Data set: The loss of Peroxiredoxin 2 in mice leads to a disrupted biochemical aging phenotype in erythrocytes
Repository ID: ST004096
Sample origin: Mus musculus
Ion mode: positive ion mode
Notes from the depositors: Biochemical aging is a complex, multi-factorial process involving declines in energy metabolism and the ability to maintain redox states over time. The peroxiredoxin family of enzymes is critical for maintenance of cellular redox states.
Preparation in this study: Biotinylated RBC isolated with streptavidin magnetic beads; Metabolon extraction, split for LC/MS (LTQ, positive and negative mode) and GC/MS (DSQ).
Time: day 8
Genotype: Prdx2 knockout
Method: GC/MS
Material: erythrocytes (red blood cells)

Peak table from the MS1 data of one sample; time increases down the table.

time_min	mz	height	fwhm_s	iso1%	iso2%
14.73	258.3	1.7e5	1	-	-
14.73	300.2	1.7e5	2	-	-
14.73	350.5	1.7e5	2	-	-
14.73	253.1	1.6e5	3	-	-
14.73	232.4	1.6e5	2	-	-
14.73	239.0	1.6e5	2	-	-
14.73	286.4	1.5e5	1	-	-
14.73	356.3	1.5e5	3	-	-
14.73	314.3	1.5e5	1	-	-
14.73	297.4	1.5e5	2	-	-
14.73	244.2	1.5e5	1	-	-
14.73	431.1	1.5e5	2	-	-
14.73	271.3	1.4e5	1	-	-
14.73	102.4	1.4e5	2	-	-
14.73	243.1	1.3e5	1	-	-
14.73	365.3	1.3e5	2	-	-
14.73	272.5	1.2e5	2	-	-
14.73	441.5	1.1e5	1	-	-
14.73	454.8	1.1e5	1	-	-
14.73	364.3	1.1e5	2	-	-
14.73	338.5	9.8e4	1	-	-
14.73	226.2	9.8e4	2	-	-
14.73	268.2	9.5e4	2	-	-
14.73	318.1	9.4e4	2	-	-
14.73	323.1	8.9e4	2	-	-
14.73	345.4	8.7e4	2	30	-
14.73	288.3	8.0e4	2	-	-
14.73	240.1	7.9e4	1	-	-
14.73	224.9	7.8e4	2	-	-
14.73	298.4	7.5e4	2	-	-
14.73	87.2	7.2e4	2	-	-
14.73	416.8	6.3e4	2	-	-
14.73	455.4	6.2e4	2	-	-
14.73	51.2	6.1e4	2	-	-
14.73	346.3	5.9e4	2	-	-
14.73	66.1	2.4e5	2	-	-
14.73	253.7	2.4e5	1	-	-
14.73	366.3	2.4e5	2	-	-
14.73	182.3	1.9e5	1	-	-
14.73	324.1	1.9e5	2	-	-
14.73	287.4	1.9e5	2	-	-
14.73	230.2	1.8e5	1	-	-
14.73	210.2	1.7e5	2	-	-
14.73	297.2	1.5e5	2	-	-
14.73	315.3	1.2e5	2	-	-
14.73	312.0	1.1e5	2	-	-
14.73	272.1	1.1e5	1	-	-
14.73	250.2	1.1e5	2	-	-
14.73	102.1	8.8e4	2	-	-
14.73	252.4	8.0e4	3	-	-
14.73	461.4	7.7e4	1	-	-
14.73	270.3	7.5e4	2	-	-
14.73	316.3	7.0e4	3	-	-
14.73	344.9	6.0e4	2	-	-
14.74	90.2	2.1e5	1	-	-
14.74	267.9	7.2e4	2	-	-
14.77	83.4	7.3e4	1	-	-
14.77	278.5	7.1e4	2	-	-
14.77	90.7	6.2e4	1	-	-
14.77	277.0	6.0e4	1	-	-
14.77	401.0	6.8e4	1	-	-
14.77	431.0	6.3e4	6	-	-
14.78	211.3	7.0e4	1	-	-
14.78	326.1	1.1e5	11	-	-
14.78	202.9	8.0e4	1	-	-
14.78	160.6	6.5e4	1	-	-
14.78	414.7	6.4e4	2	-	-
14.78	399.0	6.3e4	1	-	-
14.79	92.3	7.3e4	2	-	-
14.80	239.1	9.4e4	4	-	-
14.80	279.5	8.7e4	3	-	-
14.80	116.5	6.5e4	2	-	-
14.80	266.1	7.6e4	9	-	-
14.81	70.7	7.2e4	3	-	-
14.81	311.0	6.5e4	2	-	-
14.81	102.7	6.8e4	1	-	-
14.82	206.0	2.2e5	1	-	-
14.82	329.2	1.1e5	1	-	-
14.82	295.0	8.1e4	2	33	-
14.83	340.0	1.5e5	2	-	-
14.83	163.1	9.1e4	4	-	-
14.83	134.1	7.2e4	1	-	-
14.83	430.5	6.0e4	1	-	-
14.83	251.1	9.9e4	4	-	-
14.83	489.3	7.1e4	2	35	-
14.83	385.0	7.6e4	2	-	-
14.84	205.1	1.9e5	10	-	-
14.84	401.1	1.2e5	2	-	-
14.84	98.0	6.6e4	2	-	-
14.84	190.2	6.5e4	2	-	-
14.85	177.0	1.5e5	4	-	-
14.85	269.1	9.2e4	3	-	-
14.85	130.9	7.4e4	1	-	-
14.85	222.1	6.0e4	3	-	-
14.85	311.0	6.5e4	1	-	-
14.85	252.6	6.0e4	1	-	-
14.86	248.7	1.1e5	1	-	-
14.86	133.3	1.6e5	1	-	-
14.86	96.4	1.3e5	2	-	-
14.86	313.1	8.3e4	3	-	-
14.87	205.4	1.5e5	2	-	-
14.87	145.6	1.2e5	2	-	-
14.87	339.2	7.8e4	3	-	-
14.87	219.2	7.4e4	2	-	-
14.87	130.4	6.3e4	5	-	-
14.87	280.0	1.2e5	2	-	-
14.87	176.3	8.1e4	2	-	-
14.88	103.1	7.3e4	4	-	-
14.88	198.2	5.9e4	1	-	-
14.88	115.1	8.0e4	1	-	-
14.88	354.6	7.2e4	4	-	-
14.88	252.0	6.5e4	2	-	-
14.89	311.2	8.0e4	1	-	-
14.89	203.0	6.5e4	2	-	-
14.89	417.3	6.0e4	1	-	-
14.89	403.2	5.9e4	3	-	-
14.89	197.0	6.5e4	5	-	-
14.89	87.1	6.4e4	4	-	-
14.89	300.1	6.3e4	1	-	-
14.90	279.1	7.0e4	2	-	-
14.90	315.1	6.5e4	1	-	-
14.90	252.7	7.5e4	2	-	-
14.90	201.7	6.1e4	2	-	-
14.91	222.1	8.9e4	3	-	-
14.91	97.0	7.3e4	5	-	-
14.91	116.8	6.9e4	5	-	-
14.91	357.1	9.3e4	2	33	-
14.91	161.2	6.7e4	4	-	-
14.91	118.6	6.7e4	1	-	-
14.92	72.1	1.3e5	2	-	-
14.92	279.7	1.0e5	3	-	-
14.92	71.3	8.2e4	2	-	-
14.92	95.7	1.3e5	1	-	-
14.92	203.3	1.0e5	4	-	-
14.92	58.7	6.4e4	2	-	-
14.92	327.7	6.3e4	2	-	-
14.93	132.1	7.9e4	3	-	-
14.93	238.9	7.5e4	2	-	-
14.93	400.7	6.2e4	3	-	-
14.93	342.8	1.1e5	2	-	-
14.93	160.9	6.2e4	3	-	-
14.93	299.0	9.4e4	1	-	-
14.93	204.1	7.3e4	5	-	-
14.93	178.3	6.5e4	3	-	-
14.93	399.3	6.0e4	2	-	-
14.94	117.1	1.1e5	3	-	-
14.94	278.6	6.2e4	4	-	-
14.94	344.1	6.0e4	1	-	-
14.94	248.4	5.9e4	1	-	-
14.94	72.3	1.8e5	3	-	-
14.95	195.1	1.3e5	1	-	-
14.95	177.6	6.6e4	2	-	-
14.95	103.0	7.1e4	3	-	-
14.95	329.2	6.8e4	2	-	-
14.95	89.0	6.3e4	1	-	-
14.96	279.3	1.2e5	2	-	-
14.96	93.1	7.7e4	2	-	-
14.96	295.0	6.3e4	3	-	-
14.96	280.2	1.3e5	4	-	-
14.96	190.4	1.3e5	1	-	-
14.96	326.4	1.3e5	2	-	-
14.96	96.9	9.1e4	4	-	-
14.96	57.1	7.7e4	2	-	-
14.97	248.9	9.6e4	3	-	-
14.97	327.8	7.8e4	2	-	-
14.97	402.0	6.0e4	2	-	-
14.97	146.2	1.5e5	4	-	-
14.97	205.3	1.3e5	2	-	-
14.97	339.4	8.8e4	2	-	-
14.98	401.1	9.7e4	3	-	-
14.98	416.1	7.1e4	3	-	-
14.98	189.7	9.4e4	1	-	-
14.98	222.1	9.0e4	1	-	-
14.98	324.6	1.0e5	2	-	-
14.98	269.1	7.0e4	3	-	-
14.99	193.8	6.5e4	3	-	-
14.99	344.1	6.2e4	1	-	-
14.99	284.1	6.1e4	2	-	-
15.00	95.2	1.1e5	3	-	-
15.00	279.8	9.3e4	2	-	-
15.00	131.0	8.4e4	2	-	-
15.00	118.2	6.7e4	2	-	-
15.00	503.3	6.2e4	1	-	-
15.01	145.1	9.4e4	3	-	-
15.01	71.2	8.6e4	4	-	-
15.01	220.3	8.4e4	2	-	-
15.01	196.9	7.7e4	2	-	-
15.01	264.5	7.6e4	2	-	-
15.01	57.3	6.9e4	2	-	-
15.01	79.2	6.9e4	1	-	-
15.01	129.1	6.6e4	2	-	-
15.01	55.1	1.0e5	4	-	-
15.01	297.1	6.4e4	2	-	-
15.01	132.3	8.7e4	3	-	-
15.02	222.2	1.1e5	1	-	-
15.02	329.0	9.9e4	1	-	-
15.02	357.1	6.5e4	3	-	-
15.03	253.1	1.1e5	2	-	-
15.03	197.2	1.1e5	3	-	-
15.03	194.1	1.1e5	3	-	-
15.03	416.1	7.3e4	1	-	-
15.04	204.8	1.4e5	2	-	-
15.04	190.6	1.3e5	3	-	-
15.04	239.0	8.0e4	2	-	-
15.05	211.1	5.9e4	1	-	-
15.05	265.1	1.8e5	11	-	-
15.05	431.1	7.9e4	2	-	-
15.05	97.1	7.0e4	1	-	-
15.05	204.0	6.9e4	5	-	-
15.05	250.7	6.6e4	2	-	-
15.05	489.1	6.1e4	1	-	-
15.06	340.2	1.6e5	3	-	-
15.06	144.9	6.0e4	2	-	-
15.06	210.1	8.7e4	3	-	-
15.06	134.0	9.5e4	5	-	-
15.07	117.1	1.0e5	3	-	-
15.07	162.9	9.2e4	3	-	-
15.07	268.0	8.9e4	2	-	-
15.07	103.1	7.1e4	2	-	-
15.07	428.5	6.3e4	1	-	-
15.07	339.5	8.3e4	2	-	-
15.07	266.0	6.9e4	2	-	-
15.07	176.2	6.2e4	3	-	-
15.07	312.8	5.9e4	4	-	-
15.08	295.1	9.1e4	3	-	-
15.08	77.1	6.1e4	5	-	-
15.08	204.2	1.2e5	3	-	-
15.08	382.9	7.5e4	2	-	-
15.08	325.3	2.0e5	2	-	-
15.08	86.9	7.8e4	3	-	-
15.09	279.2	7.8e4	2	-	-
15.09	223.1	6.6e4	2	-	-
15.09	415.1	1.4e5	2	-	-
15.10	89.1	7.8e4	2	-	-
15.10	203.1	9.4e4	1	-	-
15.10	265.6	7.6e4	1	-	-
15.10	161.0	6.3e4	1	-	-
15.10	280.1	1.5e5	1	-	-
15.10	189.1	9.4e4	1	-	-
15.10	399.0	7.1e4	3	-	-
15.10	116.4	6.4e4	4	-	-
15.11	96.9	7.4e4	4	-	-
15.11	252.3	7.3e4	1	-	-
15.11	239.3	6.2e4	1	-	-
15.12	251.0	1.1e5	3	-	-
15.12	313.2	7.5e4	2	-	-
15.13	295.1	7.4e4	1	-	-
15.13	277.8	6.8e4	2	-	-
15.13	165.1	6.7e4	8	-	-
15.13	237.1	6.7e4	1	22	-
15.13	204.7	1.7e5	2	-	-
15.14	328.1	9.0e4	4	-	-
15.14	115.1	7.2e4	2	-	-
15.15	119.3	8.7e4	1	-	-
15.15	313.0	6.0e4	1	-	-
15.15	220.6	9.4e4	1	-	-
15.15	71.0	7.4e4	2	-	-
15.15	91.2	7.0e4	1	-	-
15.16	205.2	2.0e5	16	-	-
15.16	264.8	1.4e5	1	-	-
15.16	253.2	1.1e5	3	14	-
15.16	190.1	9.6e4	2	-	-
15.16	310.9	6.1e4	2	-	-
15.16	251.3	6.8e4	3	-	-
15.16	503.2	6.4e4	2	-	-
15.17	315.1	9.1e4	1	-	-
15.17	176.2	6.6e4	6	-	-
15.18	339.5	7.8e4	5	-	-
15.18	117.0	7.6e4	5	-	-
15.18	222.0	7.0e4	1	-	-
15.18	132.3	1.1e5	2	-	-
15.18	428.9	1.4e5	2	-	-
15.18	118.3	6.9e4	2	-	-
15.19	205.8	1.9e5	3	-	-
15.19	266.1	9.3e4	4	-	-
15.19	324.3	7.1e4	3	-	-
15.19	93.1	6.0e4	3	-	-
15.19	204.5	1.5e5	2	-	-
15.19	176.5	7.2e4	3	-	-
15.20	356.2	9.5e4	6	-	-
15.20	279.3	7.6e4	2	-	-
15.20	163.0	7.5e4	2	-	-
15.20	297.2	6.4e4	1	-	-
15.20	416.1	5.9e4	2	40	-
15.20	328.0	7.0e4	2	-	-
15.20	121.2	6.0e4	2	-	-
15.21	149.1	1.1e5	11	-	-
15.21	71.5	9.5e4	2	-	-
15.21	401.0	7.8e4	3	43	-
15.21	400.3	6.4e4	1	-	-
15.21	343.1	2.5e5	2	22	-
15.21	329.0	7.3e4	2	-	-
15.22	326.1	9.7e4	4	-	-
15.22	278.5	8.2e4	1	-	-
15.22	95.4	7.9e4	2	-	-
15.22	105.0	6.8e4	4	-	-
15.22	220.8	1.2e5	2	-	-
15.23	269.2	6.4e4	4	-	-
15.23	115.1	7.7e4	1	-	-
15.23	203.2	8.5e4	2	-	-
15.24	117.0	8.4e4	2	-	-
15.24	284.1	7.0e4	1	-	-
15.24	563.4	6.3e4	1	-	-
15.25	146.0	9.3e4	5	-	-
15.25	204.2	8.5e4	6	-	-
15.25	278.0	7.0e4	2	-	-
15.25	222.1	6.7e4	2	-	-
15.25	340.2	1.0e5	5	-	-
15.25	203.6	8.4e4	1	-	-
15.25	202.4	6.2e4	1	-	-
15.26	195.1	8.4e4	2	-	-
15.26	357.2	7.4e4	3	-	-
15.26	178.2	6.5e4	1	-	-
15.26	249.3	5.9e4	2	-	-
15.26	431.3	6.1e4	2	-	-
15.27	117.1	9.0e4	3	-	-
15.27	97.1	8.4e4	2	-	-
15.27	189.0	7.2e4	3	-	-
15.27	299.1	7.0e4	2	-	-
15.27	223.2	6.2e4	6	-	-
15.27	279.7	9.5e4	2	-	-
15.27	134.1	7.5e4	1	-	-
15.28	119.0	1.2e5	5	-	-
15.28	284.1	7.9e4	2	-	-
15.28	116.7	7.2e4	2	-	-
15.28	89.0	6.0e4	2	-	-
15.28	102.9	9.8e4	2	-	-
15.28	91.1	7.8e4	1	-	-
15.28	324.7	1.6e5	2	-	-
15.28	179.1	9.1e4	2	-	-
15.29	278.9	8.6e4	3	-	-
15.29	344.1	7.6e4	1	-	-
15.29	95.1	6.8e4	6	-	-
15.29	177.1	1.7e5	4	-	-
15.29	190.4	1.1e5	5	-	-
15.29	131.1	9.5e4	2	-	-
15.29	323.2	6.3e4	1	-	-
15.30	253.0	1.2e5	2	-	-
15.30	163.0	8.8e4	4	-	-
15.30	431.2	7.9e4	1	21	-
15.30	132.3	7.1e4	2	-	-
15.31	132.7	1.5e5	2	-	-
15.31	249.0	1.4e5	5	-	-
15.31	204.5	1.1e5	3	-	-
15.31	221.2	2.1e5	7	-	-
15.31	268.2	9.8e4	2	-	-
15.31	145.1	6.7e4	4	-	-
15.32	265.1	1.8e5	3	-	-
15.32	339.0	8.4e4	4	-	-
15.32	118.4	6.6e4	3	-	-
15.32	202.8	6.4e4	1	-	-
15.32	161.0	6.0e4	2	-	-
15.32	269.1	7.4e4	2	-	-
15.32	70.5	6.7e4	1	-	-
15.33	96.7	8.6e4	2	-	-
15.33	97.0	8.8e4	1	-	-
15.33	163.1	7.5e4	3	-	-
15.34	203.6	7.0e4	3	-	-
15.34	283.5	6.7e4	2	-	-
15.34	345.1	6.7e4	1	-	-
15.34	78.1	6.3e4	2	-	-
15.34	415.7	6.2e4	2	-	-
15.34	339.9	6.1e4	2	-	-
15.34	146.5	1.6e5	4	-	-
15.34	222.0	7.7e4	3	-	-
15.34	343.8	7.3e4	2	-	-
15.35	95.5	9.1e4	3	-	-
15.35	132.1	7.6e4	2	-	-
15.35	431.2	8.9e4	1	39	-
15.35	69.2	6.7e4	3	-	-
15.36	54.8	6.5e4	2	-	-
15.36	428.9	1.7e5	2	-	-
15.36	67.1	6.4e4	3	-	-
15.37	220.7	9.9e4	2	-	-
15.37	279.3	6.7e4	2	-	-
15.37	130.8	7.9e4	4	-	-
15.37	145.2	7.3e4	2	-	-
15.37	278.9	6.7e4	4	-	-
15.37	254.1	6.6e4	1	-	-
15.37	129.2	6.2e4	2	-	-
15.38	132.6	1.2e5	2	-	-
15.38	116.9	7.8e4	4	-	-
15.38	328.0	7.2e4	6	-	-
15.38	311.1	6.4e4	4	-	-
15.38	401.1	9.0e4	3	-	-
15.39	134.3	6.8e4	5	-	-
15.39	117.2	1.0e5	2	-	-
15.39	219.1	7.8e4	4	-	-
15.40	341.8	1.3e5	2	-	-
15.40	264.8	1.1e5	2	-	-
15.40	223.2	6.7e4	4	-	-
15.40	266.2	1.1e5	2	-	-
15.40	251.1	1.0e5	11	-	-
15.41	324.9	2.2e5	12	-	-
15.41	72.0	1.5e5	3	-	-
15.41	146.2	1.1e5	3	-	-
15.41	210.3	6.8e4	6	-	-
15.41	190.4	1.3e5	2	-	-
15.41	95.5	1.1e5	2	-	-
15.41	161.0	7.6e4	1	-	-
